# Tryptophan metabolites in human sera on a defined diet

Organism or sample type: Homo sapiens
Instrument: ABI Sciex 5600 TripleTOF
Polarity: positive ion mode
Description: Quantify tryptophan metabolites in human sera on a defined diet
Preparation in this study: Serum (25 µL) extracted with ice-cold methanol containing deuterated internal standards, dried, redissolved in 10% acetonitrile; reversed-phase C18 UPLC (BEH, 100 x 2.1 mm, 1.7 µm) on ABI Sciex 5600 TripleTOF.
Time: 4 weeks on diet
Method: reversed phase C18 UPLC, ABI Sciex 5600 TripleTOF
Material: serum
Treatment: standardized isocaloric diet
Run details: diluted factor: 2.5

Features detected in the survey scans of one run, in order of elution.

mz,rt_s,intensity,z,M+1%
404.373,1070,1.0e2,-,-
477.415,1070,9.6e1,-,-
430.433,1070,8.8e1,-,-
303.256,1070,8.6e1,-,-
419.368,1072,4.3e2,-,-
337.206,1072,2.4e2,-,-
270.311,1072,2.4e2,-,-
442.355,1072,2.2e2,-,-
433.422,1072,2.1e2,-,-
463.399,1072,2.1e2,-,-
416.328,1072,2.1e2,-,-
269.279,1072,1.8e2,-,-
211.229,1072,1.7e2,-,-
212.224,1072,1.5e2,-,-
240.262,1072,1.5e2,-,-
275.196,1072,1.1e2,-,-
306.198,1072,9.4e1,-,-
184.188,1072,9.2e1,-,-
150.042,1072,7.5e1,-,-
427.299,1074,5.4e2,1,37
449.418,1074,5.3e2,-,-
379.364,1074,4.2e2,-,-
443.387,1074,3.8e2,-,-
465.411,1074,3.8e2,-,-
453.410,1074,3.0e2,-,-
358.347,1074,2.2e2,-,-
468.429,1074,2.2e2,-,-
394.311,1074,2.1e2,2,79
403.370,1074,2.0e2,-,-
452.436,1074,1.6e2,-,-
407.365,1074,1.6e2,-,-
441.416,1074,1.5e2,-,-
297.277,1074,1.5e2,-,-
365.184,1074,1.5e2,-,-
350.297,1074,1.4e2,-,-
280.267,1074,1.4e2,-,-
401.352,1074,1.3e2,-,-
349.327,1074,1.3e2,-,-
459.406,1074,1.3e2,-,-
405.422,1074,1.0e2,-,-
465.504,1074,9.3e1,-,-
406.389,1074,9.0e1,-,-
305.171,1074,8.8e1,-,-
366.354,1074,8.8e1,-,-
431.369,1074,5.8e1,-,-
281.423,1076,9.7e2,-,-
493.450,1076,2.9e2,-,-
366.279,1076,1.7e2,-,-
397.380,1076,1.6e2,-,-
412.831,1076,1.2e2,-,-
142.137,1076,6.5e1,-,-
461.384,1079,6.0e2,-,-
288.275,1079,3.7e2,-,-
385.297,1079,3.3e2,2,31
329.309,1079,3.1e2,-,-
342.823,1079,2.8e2,-,-
327.241,1079,2.5e2,-,-
341.134,1079,2.5e2,-,-
319.236,1079,2.4e2,-,-
301.111,1079,2.3e2,-,-
405.330,1079,2.0e2,-,-
373.318,1079,1.9e2,-,-
177.182,1079,9.1e1,-,-
379.801,1079,7.8e1,-,-
368.230,1079,7.7e1,-,-
349.253,1081,5.4e2,-,-
221.178,1081,3.9e2,-,-
235.196,1081,2.7e2,-,-
361.212,1081,2.1e2,-,-
191.199,1081,7.8e1,-,-
153.105,1081,6.9e1,-,-
390.818,1081,5.1e1,-,-
457.409,1083,6.5e2,-,-
451.359,1083,4.1e2,-,-
413.373,1083,2.9e2,-,-
369.343,1083,2.6e2,-,-
492.434,1083,1.8e2,-,-
452.445,1083,1.6e2,-,-
331.250,1083,1.2e2,-,-
497.486,1083,1.2e2,-,-
341.346,1083,1.1e2,-,-
447.438,1083,8.6e1,-,-
429.373,1086,2.5e2,-,-
384.837,1086,1.6e2,-,-
239.176,1086,1.3e2,-,-
400.318,1086,1.3e2,-,-
283.207,1086,1.2e2,-,-
423.822,1086,1.1e2,-,-
74.065,1086,6.7e1,-,-
367.346,1088,2.4e2,-,-
342.243,1090,7.9e2,-,-
401.814,1090,3.1e2,2,58
383.837,1090,3.0e2,-,-
359.337,1090,1.3e2,-,-
56.015,1090,5.8e1,-,-
447.394,1093,9.5e2,1,42
239.264,1093,6.8e2,-,-
124.098,1093,6.7e2,-,-
305.193,1093,5.7e2,-,-
384.375,1093,5.6e2,-,-
496.485,1093,5.4e2,-,-
482.098,1093,5.2e2,3,69
378.797,1093,5.0e2,-,-
308.283,1093,5.0e2,2,24
465.405,1093,4.6e2,-,-
363.322,1093,4.1e2,-,-
379.298,1093,3.9e2,-,-
445.389,1093,3.8e2,-,-
430.363,1093,3.6e2,-,-
493.451,1093,3.4e2,-,-
251.230,1093,3.2e2,-,-
339.385,1093,3.1e2,-,-
236.195,1093,3.0e2,-,-
483.428,1093,2.4e2,-,-
355.153,1093,2.3e2,-,-
213.133,1093,2.0e2,-,-
373.811,1093,2.0e2,-,-
326.419,1093,1.9e2,-,-
477.375,1093,1.8e2,-,-
350.293,1093,1.8e2,-,-
193.144,1093,1.5e2,-,-
242.313,1093,1.5e2,-,-
295.188,1093,1.4e2,-,-
398.307,1093,1.4e2,-,-
394.353,1093,1.4e2,-,-
187.080,1093,1.3e2,-,-
226.206,1093,1.2e2,-,-
179.125,1093,1.2e2,-,-
115.104,1093,1.2e2,-,-
343.205,1093,1.2e2,-,-
294.265,1093,9.5e1,-,-
158.978,1093,8.7e1,-,-
138.990,1093,5.7e1,-,-
400.815,1095,6.9e2,2,53
308.331,1095,4.8e2,-,-
385.350,1095,2.6e2,-,-
373.313,1095,1.7e2,-,-
92.044,1095,9.3e1,-,-
338.382,1097,6.1e2,-,-
487.418,1097,3.8e2,-,-
399.356,1097,1.9e2,-,-
395.378,1097,1.5e2,-,-
414.378,1097,1.5e2,-,-
229.243,1097,1.3e2,-,-
284.326,1097,9.3e1,-,-
383.839,1099,3.0e2,-,-
363.823,1099,1.7e2,-,-
164.161,1099,1.1e2,-,-
477.426,1099,1.1e2,-,-
382.799,1099,6.6e1,-,-
315.293,1102,5.4e2,2,34
342.745,1102,3.8e2,-,-
287.270,1102,3.2e2,-,-
301.276,1102,2.7e2,-,-
429.382,1102,2.2e2,-,-
393.257,1102,2.0e2,-,-
399.814,1102,1.9e2,-,-
351.293,1102,1.7e2,-,-
350.837,1102,1.7e2,-,-
236.266,1102,1.6e2,-,-
364.325,1102,1.5e2,-,-
295.266,1102,1.4e2,-,-
450.422,1102,1.4e2,-,-
299.292,1102,1.2e2,-,-
368.431,1102,1.2e2,-,-
389.303,1102,7.5e1,-,-
270.311,1104,7.1e2,-,-
385.386,1104,1.8e2,-,-
239.114,1104,8.0e1,-,-
303.265,1106,6.1e2,-,-
324.365,1106,1.9e2,-,-
357.191,1106,1.8e2,-,-
466.411,1106,1.8e2,-,-
123.128,1106,1.3e2,-,-
297.204,1106,9.5e1,-,-
327.118,1106,7.3e1,-,-
237.137,1106,7.2e1,-,-
195.142,1106,7.0e1,-,-
249.207,1106,6.9e1,-,-
337.208,1109,7.1e2,1,21
325.250,1109,6.7e2,-,-
211.192,1109,6.2e2,-,-
193.179,1109,5.2e2,-,-
225.210,1109,5.2e2,1,24
197.175,1109,4.9e2,-,-
179.162,1109,4.5e2,-,-
207.197,1109,4.3e2,-,-
185.174,1109,4.3e2,-,-
125.144,1109,4.1e2,-,-
111.126,1109,3.7e2,-,-
183.157,1109,3.7e2,-,-
199.191,1109,3.7e2,-,-
171.156,1109,3.6e2,-,-
165.144,1109,3.2e2,-,-
319.232,1109,3.1e2,-,-
139.162,1109,3.0e2,-,-
97.110,1109,2.9e2,-,-
169.139,1109,2.8e2,-,-
175.166,1109,2.7e2,-,-
221.251,1109,2.5e2,-,-
157.138,1109,2.5e2,-,-
161.148,1109,2.4e2,-,-
384.340,1109,2.3e2,-,-
167.161,1109,2.2e2,-,-
153.179,1109,2.2e2,-,-
189.184,1109,2.2e2,-,-
181.178,1109,2.2e2,-,-
179.198,1109,2.2e2,-,-
151.127,1109,2.1e2,-,-
343.247,1109,2.0e2,-,-
147.131,1109,1.8e2,-,-
163.164,1109,1.7e2,-,-
95.093,1109,1.6e2,-,-
149.147,1109,1.5e2,-,-
91.061,1109,1.5e2,-,-
155.121,1109,1.4e2,-,-
119.096,1109,7.6e1,-,-
377.387,1111,1.9e2,-,-
493.453,1111,1.8e2,-,-
485.387,1111,1.5e2,-,-
469.449,1111,1.0e2,-,-
169.104,1111,6.9e1,-,-
341.316,1113,1.1e2,-,-
409.812,1113,8.4e1,-,-
321.281,1113,6.7e1,-,-
496.476,1116,2.2e2,-,-
476.444,1116,1.2e2,-,-
405.424,1116,1.1e2,-,-
269.277,1116,9.9e1,-,-
257.274,1116,6.8e1,-,-
419.367,1118,4.7e2,-,-
421.383,1118,2.9e2,-,-
401.351,1118,1.7e2,-,-
400.316,1118,1.0e2,-,-
341.348,1118,9.2e1,-,-
178.177,1118,8.2e1,-,-
153.107,1118,7.1e1,-,-
149.107,1118,6.7e1,-,-
467.433,1120,4.4e2,1,49
391.403,1120,1.5e2,-,-
273.199,1120,1.2e2,-,-
317.147,1120,8.1e1,-,-
308.331,1122,5.8e2,-,-
366.418,1122,4.6e2,1,36
463.396,1122,2.4e2,-,-
369.349,1122,1.1e2,-,-
469.390,1122,8.8e1,-,-
295.261,1122,7.9e1,-,-
151.144,1122,7.2e1,-,-
70.996,1122,6.4e1,-,-
325.200,1122,6.1e1,-,-
489.419,1125,4.6e2,1,33
433.420,1125,2.5e2,-,-
367.380,1125,2.5e2,1,37
315.214,1125,2.4e2,-,-
417.424,1125,2.0e2,-,-
255.225,1125,1.9e2,-,-
429.376,1125,1.9e2,-,-
431.408,1125,1.8e2,-,-
477.451,1125,1.8e2,-,-
341.312,1125,1.8e2,-,-
420.370,1125,1.7e2,-,-
351.296,1125,1.6e2,-,-
357.195,1125,1.6e2,-,-
401.390,1125,1.4e2,-,-
448.402,1125,1.4e2,-,-
283.209,1125,1.3e2,-,-
236.264,1125,1.3e2,-,-
185.134,1125,1.2e2,-,-
267.152,1125,1.2e2,-,-
323.188,1125,1.2e2,-,-
447.435,1125,1.2e2,-,-
356.214,1125,1.1e2,-,-
253.208,1125,1.0e2,-,-
403.406,1125,9.9e1,-,-
415.404,1125,9.7e1,-,-
336.320,1125,9.6e1,-,-
227.224,1125,9.4e1,-,-
196.124,1125,8.8e1,-,-
349.334,1125,8.5e1,-,-
375.338,1125,7.8e1,-,-
266.207,1125,7.5e1,-,-
209.139,1125,7.3e1,-,-
368.344,1125,7.2e1,-,-
467.374,1125,6.3e1,-,-
182.980,1125,5.8e1,-,-
495.468,1127,4.6e2,-,-
441.353,1127,4.2e2,1,36
395.437,1127,2.6e2,-,-
251.229,1127,1.9e2,-,-
301.178,1127,1.5e2,-,-
393.259,1127,1.4e2,-,-
371.147,1127,1.2e2,-,-
251.155,1127,1.0e2,-,-
229.168,1127,9.9e1,-,-
267.299,1127,9.1e1,-,-
280.268,1127,9.1e1,-,-
213.170,1127,8.6e1,-,-
326.420,1127,7.1e1,-,-
150.041,1127,5.8e1,-,-
239.152,1127,5.4e1,-,-
449.421,1129,4.2e2,-,-
429.427,1129,3.4e2,-,-
441.413,1129,2.7e2,-,-
383.341,1129,1.8e2,-,-
464.367,1129,1.7e2,-,-
471.403,1129,1.6e2,-,-
445.424,1129,1.6e2,-,-
284.328,1129,1.3e2,-,-
396.441,1129,1.2e2,-,-
297.277,1129,1.2e2,-,-
377.428,1129,9.8e1,-,-
311.185,1129,9.7e1,-,-
372.408,1129,8.1e1,-,-
108.090,1132,5.6e2,-,-
327.119,1132,1.3e2,-,-
51.013,1132,8.0e1,-,-
384.797,1132,8.0e1,-,-
240.224,1132,7.6e1,-,-
123.092,1132,6.3e1,-,-
365.182,1132,5.9e1,-,-
261.178,1134,2.2e2,-,-
419.404,1134,1.6e2,-,-
265.283,1134,9.0e1,-,-
476.372,1136,1.5e2,-,-
350.839,1136,1.3e2,-,-
450.358,1136,1.1e2,-,-
359.193,1136,8.4e1,-,-
169.103,1136,8.3e1,-,-
268.136,1136,7.6e1,-,-
269.168,1136,7.4e1,-,-
157.100,1136,7.1e1,-,-
179.124,1136,6.6e1,-,-
213.206,1136,6.4e1,-,-
56.015,1136,5.2e1,-,-
217.129,1139,4.4e2,-,-
400.324,1139,3.0e2,-,-
239.116,1139,2.3e2,-,-
277.249,1139,2.0e2,-,-
220.205,1139,2.0e2,-,-
325.246,1139,1.9e2,-,-
403.322,1139,1.4e2,-,-
215.149,1139,1.2e2,-,-
67.033,1141,8.3e2,-,-
410.814,1141,7.6e2,2,46
398.812,1141,5.8e2,2,61
262.284,1141,3.6e2,-,-
445.376,1141,2.3e2,-,-
399.820,1141,2.2e2,-,-
297.314,1141,2.0e2,-,-
314.285,1141,1.9e2,-,-
391.805,1141,1.9e2,-,-
199.116,1141,1.6e2,-,-
223.193,1141,1.5e2,-,-
381.291,1141,1.5e2,-,-
397.382,1141,1.3e2,-,-
366.353,1141,1.3e2,-,-
171.118,1141,1.2e2,-,-
430.432,1141,1.2e2,-,-
394.312,1141,1.1e2,-,-
94.073,1141,1.0e2,-,-
385.227,1141,1.0e2,-,-
307.276,1141,9.6e1,-,-
414.829,1141,9.5e1,-,-
309.243,1141,8.2e1,-,-
351.225,1141,8.2e1,-,-
279.300,1141,8.1e1,-,-
171.161,1141,6.5e1,-,-
54.036,1141,6.5e1,-,-
97.109,1141,6.4e1,-,-
379.292,1145,8.6e2,2,44
385.330,1145,7.9e2,2,33
362.313,1145,7.5e2,2,46
228.221,1145,6.2e2,1,18
385.803,1145,5.7e2,2,44
478.390,1145,5.2e2,1,32
226.206,1145,5.2e2,-,-
397.804,1145,4.4e2,2,55
422.815,1145,4.3e2,2,59
299.330,1145,4.0e2,-,-
250.207,1145,3.6e2,-,-
341.236,1145,3.2e2,2,30
372.796,1145,2.9e2,-,-
296.331,1145,2.7e2,-,-
173.096,1145,2.7e2,-,-
436.398,1145,2.3e2,-,-
126.973,1145,2.3e2,-,-
380.791,1145,1.7e2,-,-
402.820,1145,1.6e2,-,-
321.292,1145,1.3e2,-,-
209.176,1145,1.1e2,-,-
316.255,1145,1.1e2,-,-
442.354,1145,9.8e1,-,-
175.166,1145,9.7e1,-,-
91.021,1145,9.0e1,-,-
424.830,1145,7.8e1,-,-
221.142,1145,7.5e1,-,-
52.009,1145,6.4e1,-,-
377.789,1150,2.6e2,-,-
144.011,1150,1.9e2,-,-
